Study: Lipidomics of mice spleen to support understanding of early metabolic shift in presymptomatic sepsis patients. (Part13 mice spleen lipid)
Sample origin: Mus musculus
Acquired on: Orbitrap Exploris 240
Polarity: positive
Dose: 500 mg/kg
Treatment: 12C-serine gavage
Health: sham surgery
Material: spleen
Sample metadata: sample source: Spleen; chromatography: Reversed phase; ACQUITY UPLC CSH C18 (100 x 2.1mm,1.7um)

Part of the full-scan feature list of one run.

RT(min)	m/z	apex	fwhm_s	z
9.21	862.554	3.7e5	6	-
9.24	594.244	4.7e6	9	1
9.24	490.425	9.6e5	9	1
9.24	518.457	4.2e5	8	1
9.24	473.399	3.8e5	9	1
9.26	951.250	9.8e5	7	1
9.26	546.488	4.2e5	9	-
9.29	950.248	8.2e5	7	-
9.29	922.217	5.4e5	9	-
9.29	924.219	4.9e5	7	1
9.30	822.203	6.0e5	11	-
9.31	1215.747	7.6e5	8	1
9.33	1194.818	9.7e5	9	1
9.33	821.206	8.4e5	9	-
9.33	1222.848	3.8e5	8	-
9.33	823.203	3.7e5	9	1
9.38	862.633	5.7e5	12	-
9.38	764.234	5.3e5	11	-
9.39	776.560	9.0e5	18	1
9.40	760.238	3.9e6	12	1
9.42	834.219	4.6e6	9	1
9.42	726.543	1.6e6	12	1
9.42	700.527	1.6e6	9	1
9.42	798.541	1.2e6	11	1
9.42	1135.197	6.0e5	15	-
9.43	783.570	2.3e6	14	-
9.43	706.574	7.8e5	12	1
9.43	890.280	6.3e5	8	1
9.43	761.679	4.7e5	8	-
9.44	1147.216	4.8e5	11	-
9.45	1150.304	4.5e5	8	-
9.46	782.567	4.9e6	14	-
9.46	984.237	1.1e6	10	-
9.46	833.672	5.6e5	7	-
9.46	912.527	4.3e5	14	-
9.46	845.539	4.1e5	14	-
9.47	1160.232	2.1e6	10	1
9.47	985.237	1.3e6	9	1
9.47	1132.201	9.9e5	16	1
9.47	757.621	6.7e5	9	1
9.47	842.206	6.6e5	10	-
9.47	854.248	5.8e5	13	1
9.47	1146.215	5.5e5	7	-
9.47	1136.196	4.0e5	13	-
9.48	359.029	1.5e6	10	1
9.48	285.010	5.3e5	9	-
9.48	1148.302	4.2e5	7	-
9.50	844.536	8.4e5	14	-
9.50	1074.287	7.6e5	11	-
9.50	503.108	6.9e5	8	-
9.50	760.513	6.6e5	6	-
9.50	268.979	6.6e5	10	-
9.50	300.145	5.3e5	125	-
9.50	301.059	4.5e5	11	-
9.50	780.062	3.9e5	7	-
9.51	864.266	3.6e6	8	-
9.51	866.267	2.6e6	8	1
9.51	839.210	1.5e6	10	-
9.51	1076.286	9.3e5	7	1
9.51	429.089	8.2e5	10	1
9.51	951.179	7.8e5	8	1
9.51	204.573	7.0e5	9	-
9.51	803.255	6.8e5	8	-
9.51	745.192	6.8e5	8	-
9.51	822.174	6.0e5	9	-
9.51	205.072	4.3e5	9	-
9.51	825.231	4.0e5	5	-
9.52	860.329	4.0e6	8	1
9.52	969.298	2.6e6	12	1
9.52	819.199	2.1e6	9	1
9.52	931.196	1.7e6	12	-
9.52	840.210	1.4e6	9	-
9.52	758.222	5.7e5	12	1
9.52	204.823	5.2e5	10	-
9.52	204.567	4.8e5	10	-
9.52	399.770	4.8e5	17	-
9.52	798.598	3.8e5	11	-
9.53	891.212	4.1e6	12	1
9.53	801.162	3.1e6	12	1
9.53	968.295	2.2e6	12	-
9.53	299.062	2.2e6	10	1
9.53	355.070	1.6e6	9	1
9.53	841.208	1.3e6	8	-
9.53	908.240	6.3e5	13	-
9.53	1104.249	4.2e5	8	-
9.53	373.099	4.2e5	11	-
9.53	504.108	3.9e5	8	-
9.54	741.195	4.4e6	8	1
9.54	865.267	2.9e6	9	-
9.54	819.177	2.7e6	10	-
9.54	820.175	2.6e6	9	1
9.54	932.201	1.7e6	12	1
9.54	859.306	1.4e6	10	-
9.54	845.291	1.1e6	10	-
9.54	909.232	1.1e6	12	-
9.54	832.294	1.0e6	8	1
9.54	820.408	7.5e5	6	-
9.54	972.294	6.5e5	12	-
9.54	415.037	5.4e5	8	-
9.54	1062.214	4.5e5	13	-
9.54	1064.212	4.2e5	10	-
9.54	204.817	4.1e5	9	-
9.54	205.067	4.1e5	7	-
9.54	225.043	4.0e5	10	-
9.55	982.312	5.8e6	12	1
9.55	947.179	1.7e6	10	1
9.55	910.228	1.2e6	13	1
9.55	864.321	7.1e5	9	-
9.55	281.051	5.1e5	10	-
9.56	918.116	8.9e5	10	-
9.56	729.122	4.8e5	8	-
9.56	526.431	3.9e5	12	-
9.57	1047.202	2.5e6	12	-
9.57	844.294	6.4e5	5	-
9.57	921.203	6.2e5	7	-
9.57	1029.299	5.3e5	7	1
9.58	1044.203	4.2e6	12	1
9.58	752.559	2.8e6	11	-
9.58	203.086	1.3e6	12	-
9.58	783.638	1.1e6	8	1
9.58	901.183	6.8e5	8	-
9.58	965.231	4.9e5	8	1
9.59	938.305	1.4e6	8	1
9.59	1102.265	1.2e6	12	1
9.59	1056.331	8.3e5	9	-
9.59	875.182	6.0e5	8	1
9.60	1048.202	1.5e6	12	-
9.62	1000.268	4.3e6	10	1
9.62	753.562	1.4e6	12	1
9.63	936.305	1.6e6	9	1
9.63	1100.266	1.5e6	11	1
9.63	776.558	9.4e5	12	1
9.63	1057.331	8.2e5	8	1
9.63	983.245	4.4e5	9	-
9.65	1028.173	1.7e6	18	1
9.65	940.304	4.2e5	9	-
9.65	770.561	4.2e5	12	-
9.65	812.541	3.8e5	6	-
9.67	611.609	1.7e6	8	-
9.69	538.519	5.2e6	9	1
9.69	732.590	7.2e5	14	-
9.70	790.560	3.7e6	12	1
9.70	520.509	3.7e6	8	1
9.70	768.554	3.2e6	10	1
9.70	560.501	3.2e6	8	1
9.70	612.612	7.3e5	8	-
9.70	862.632	5.8e5	12	-
9.71	576.475	8.7e5	8	1
9.72	1146.215	8.1e5	10	1
9.72	1179.188	5.4e5	7	1
9.73	1161.233	2.7e6	9	1
9.73	1160.232	2.3e6	9	-
9.73	1132.201	1.8e6	9	1
9.73	814.535	9.7e5	11	-
9.73	778.576	7.3e5	9	-
9.75	832.582	4.1e6	9	1
9.75	1005.248	7.0e5	7	1
9.75	909.247	4.5e5	8	-
9.75	1125.102	3.8e5	5	-
9.76	770.606	1.3e6	11	1
9.76	848.557	9.6e5	7	1
9.76	1165.229	6.1e5	7	1
9.76	894.553	5.4e5	11	-
9.76	1127.100	4.3e5	7	-
9.76	424.778	4.2e5	8	-
9.77	952.301	7.0e5	8	1
9.77	779.577	6.3e5	8	1
9.77	980.333	4.5e5	12	1
9.77	720.549	4.1e5	11	1
9.78	907.242	6.8e5	8	-
9.79	815.538	4.7e5	11	-
9.79	883.689	4.2e5	7	1
9.79	895.559	3.8e5	10	-
9.80	808.585	9.8e5	11	1
9.80	881.161	9.8e5	9	-
9.80	863.253	5.7e5	3	-
9.80	930.267	5.3e5	9	-
9.80	482.493	3.9e5	5	-
9.82	896.301	7.0e5	10	-
9.82	1164.138	4.4e5	10	1
9.83	890.283	4.6e6	10	1
9.83	788.607	4.0e6	12	1
9.83	877.160	3.5e6	12	1
9.83	901.136	3.2e6	10	-
9.83	899.139	3.2e6	10	-
9.83	895.094	8.2e5	9	1
9.83	895.301	7.2e5	9	-
9.83	1195.219	7.1e5	9	1
9.83	818.569	4.8e5	9	-
9.83	921.111	4.0e5	11	-
9.84	1085.235	5.1e5	15	-
9.84	1194.220	4.9e5	11	-
9.84	904.138	4.1e5	10	1
9.86	862.252	6.9e5	10	-
9.87	900.141	2.6e6	11	-
9.87	908.198	9.4e5	11	-
9.87	841.215	4.1e5	9	-
9.88	920.202	2.7e6	10	1
9.88	909.202	1.0e6	8	-
9.88	910.204	1.0e6	12	-
